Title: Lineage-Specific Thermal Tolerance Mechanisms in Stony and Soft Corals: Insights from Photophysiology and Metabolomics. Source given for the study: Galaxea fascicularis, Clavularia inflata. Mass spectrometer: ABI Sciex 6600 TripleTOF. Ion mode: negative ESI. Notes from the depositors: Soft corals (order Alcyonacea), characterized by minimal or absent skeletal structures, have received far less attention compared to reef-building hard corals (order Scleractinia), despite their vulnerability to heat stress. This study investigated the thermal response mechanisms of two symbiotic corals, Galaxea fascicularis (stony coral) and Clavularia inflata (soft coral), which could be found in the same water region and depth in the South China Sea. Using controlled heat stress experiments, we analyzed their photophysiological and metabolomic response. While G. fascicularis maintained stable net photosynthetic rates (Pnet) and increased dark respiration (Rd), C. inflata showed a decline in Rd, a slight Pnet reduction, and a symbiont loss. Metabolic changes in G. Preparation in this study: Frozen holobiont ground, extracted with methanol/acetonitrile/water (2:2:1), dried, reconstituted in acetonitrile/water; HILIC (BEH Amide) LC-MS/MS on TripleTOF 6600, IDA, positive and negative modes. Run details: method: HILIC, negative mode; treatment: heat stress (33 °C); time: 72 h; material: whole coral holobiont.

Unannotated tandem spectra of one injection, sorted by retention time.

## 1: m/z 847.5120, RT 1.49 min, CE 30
M/Z: 829.394 815.613 815.574 813.580 813.553 811.657 811.631 810.636 787.514 773.565 765.480 748.522 337.223 336.234 335.224 333.206 317.219 309.201 273.213 98.023 61.989
I: 7 7 4 15 4 4 6 3 5 13 74 6 3 5 100 4 7 3 3 4 5

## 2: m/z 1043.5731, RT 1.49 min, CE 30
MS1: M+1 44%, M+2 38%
M/Z: 983.581 931.589 931.542 931.511 785.334 725.377 707.370 707.351 681.354 673.347 673.316 655.335 655.303 415.155 415.135 397.148 397.125 379.134 379.115 327.233 301.218 275.200 235.085 111.020
I: 64 8 35 12 3 5 10 7 21 14 9 46 7 3 2 3 4 4 5 27 3 14 5 100

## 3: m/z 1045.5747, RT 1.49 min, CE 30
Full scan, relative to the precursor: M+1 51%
M/Z: 1045.585 985.601 985.572 985.543 985.504 933.556 933.512 737.539 736.530 675.370 657.359 656.337 655.325 533.259 397.143 327.233 307.190 275.193 113.023 112.025 111.021 87.014
I: 99 61 13 6 19 94 37 100 39 8 16 37 47 9 33 7 29 10 2 21 58 15

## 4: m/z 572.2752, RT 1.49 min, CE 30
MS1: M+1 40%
M/Z: 276.204 275.201 254.097 253.092 61.989
I: 100 62 6 21 59

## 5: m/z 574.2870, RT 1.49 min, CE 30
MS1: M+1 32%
M/Z: 278.218 277.221 276.209 253.094 61.989
I: 7 4 3 3 100

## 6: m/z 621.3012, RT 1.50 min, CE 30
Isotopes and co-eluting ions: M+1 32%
M/Z: 577.247 513.242 111.020
I: 12 2 100

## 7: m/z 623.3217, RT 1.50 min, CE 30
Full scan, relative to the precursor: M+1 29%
M/Z: 327.235 283.241 253.092 111.020
I: 19 3 4 100

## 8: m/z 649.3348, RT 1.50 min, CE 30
M/Z: 327.230 275.074 111.019 61.989
I: 12 29 100 8

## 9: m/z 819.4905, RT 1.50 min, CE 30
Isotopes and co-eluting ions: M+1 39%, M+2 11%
M/Z: 787.557 785.580 783.606 759.538 759.514 759.444 745.616 745.571 309.211 309.127 308.193 307.194 291.213 289.175 227.179
I: 6 9 5 4 6 3 2 6 6 2 3 100 4 3 2

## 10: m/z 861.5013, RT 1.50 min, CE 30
M/Z: 861.493 829.559 801.392 773.544 748.531 623.190 545.190 351.219 350.204 349.200 347.176 331.190 325.204 155.078 61.988
I: 9 86 17 17 37 15 21 8 17 100 22 32 16 7 12

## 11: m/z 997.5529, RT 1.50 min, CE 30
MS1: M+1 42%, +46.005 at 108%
M/Z: 997.561 659.358 279.224
I: 100 1 1

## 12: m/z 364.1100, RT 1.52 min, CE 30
M/Z: 219.961 183.109
I: 100 55

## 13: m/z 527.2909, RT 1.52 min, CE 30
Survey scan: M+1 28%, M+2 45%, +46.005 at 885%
M/Z: 467.212 415.215 333.278 299.046 291.202 291.188 225.008 176.016 175.005 161.093
I: 100 47 21 70 20 20 52 31 38 15

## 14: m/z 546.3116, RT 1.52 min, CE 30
M/Z: 348.258 253.099 250.188 249.186 61.990 59.013
I: 5 31 98 100 11 14

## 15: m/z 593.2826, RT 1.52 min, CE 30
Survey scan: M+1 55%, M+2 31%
M/Z: 593.277 533.267 357.199 335.091 317.079 299.042 278.216 277.066 277.042 275.218 275.207 275.065 275.038 257.054 253.095 141.001 80.917 61.992
I: 44 100 68 5 7 2 2 15 6 11 36 76 4 25 27 8 14 3

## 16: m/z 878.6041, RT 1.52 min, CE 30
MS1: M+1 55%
M/Z: 878.617 848.642 818.606 804.592 804.556 752.560 366.273 347.249 111.020
I: 7 22 48 100 13 13 12 6 78

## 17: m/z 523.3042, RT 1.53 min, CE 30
M/Z: 523.303 463.241 463.221 287.185 287.162 269.155 253.095 243.199 243.176 227.201 225.165 143.034 111.022 89.021 59.014
I: 45 16 2 3 18 7 49 5 25 100 6 4 4 6 5

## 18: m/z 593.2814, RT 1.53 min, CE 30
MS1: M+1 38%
M/Z: 593.284 533.291 533.258 473.236 389.211 357.235 357.201 317.073 317.052 277.056 276.066 275.205 275.094 275.061 253.103 253.089 161.041 141.005 80.918 61.989
I: 5 9 49 6 8 5 67 12 5 12 5 100 3 35 8 7 5 6 9 4

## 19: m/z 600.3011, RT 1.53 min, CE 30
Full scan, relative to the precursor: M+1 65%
M/Z: 403.259 381.260 167.112 88.011 87.008 61.988
I: 12 12 13 3 4 100

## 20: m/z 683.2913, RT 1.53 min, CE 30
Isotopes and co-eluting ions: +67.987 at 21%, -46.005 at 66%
M/Z: 623.168 275.205 273.182 253.094 229.195 173.010 171.142 171.097 169.089 142.997 129.021
I: 38 50 21 100 8 7 20 62 7 18 23

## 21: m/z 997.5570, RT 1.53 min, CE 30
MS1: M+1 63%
M/Z: 997.564 994.371 937.544 61.988
I: 100 1 1 1

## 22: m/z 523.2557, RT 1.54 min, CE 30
M/Z: 463.251 463.229 392.153 333.205 295.243 287.196 287.162 287.148 269.157 255.231 253.094 243.174 235.085 227.202 179.059 155.069 135.123 133.050 59.014
I: 4 3 6 5 9 5 17 3 6 9 41 28 9 100 3 4 5 2 5

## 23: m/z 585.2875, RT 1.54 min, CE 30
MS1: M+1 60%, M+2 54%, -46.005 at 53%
M/Z: 509.191 509.180 423.423 289.173 275.195 255.237 255.225 253.097 253.082 75.009 73.000 61.988
I: 58 87 18 15 100 14 55 41 14 93 15 20

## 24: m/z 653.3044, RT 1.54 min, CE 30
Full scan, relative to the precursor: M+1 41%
M/Z: 635.255 593.280 555.285 533.268 533.249 533.222 531.165 397.130 389.225 357.201 337.087 337.064 335.085 317.084 317.068 277.056 275.062 273.183 253.092 229.200 153.005 143.035 141.013 59.015
I: 5 45 2 60 47 8 5 5 3 11 10 2 7 4 5 13 34 34 100 12 2 6 42 2

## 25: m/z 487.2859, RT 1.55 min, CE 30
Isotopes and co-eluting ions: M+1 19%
M/Z: 307.232 307.191 289.178 271.174 251.203 245.193 227.177 179.071 177.124 171.064 165.129 161.046 141.054 135.122 135.082 129.057 127.078 111.045 59.012
I: 2 100 20 7 24 11 5 3 3 5 3 4 4 3 3 4 4 4 3

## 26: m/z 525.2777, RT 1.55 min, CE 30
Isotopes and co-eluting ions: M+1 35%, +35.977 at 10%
M/Z: 525.279 462.202 345.236 332.266 331.271 331.243 289.181 275.200 271.176 254.100 253.087 245.189 228.197 227.194 71.015 61.988
I: 65 9 8 64 19 19 54 100 17 7 52 13 22 3 5 5

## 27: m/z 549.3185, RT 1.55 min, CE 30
M/Z: 307.189 253.216 253.090
I: 2 100 9

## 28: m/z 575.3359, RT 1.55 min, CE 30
M/Z: 279.232 277.210 273.192 255.098 253.092 229.196 61.989
I: 19 3 3 3 6 2 100

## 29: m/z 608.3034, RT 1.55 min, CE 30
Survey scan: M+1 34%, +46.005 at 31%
M/Z: 564.177 533.178 532.176 273.184 98.024 95.976 61.988 54.036
I: 5 7 38 2 100 7 4 24

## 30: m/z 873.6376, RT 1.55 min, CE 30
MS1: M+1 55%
M/Z: 873.650 823.582 813.659 813.621 783.618 360.230 335.211 61.988
I: 100 7 14 69 7 14 9 90
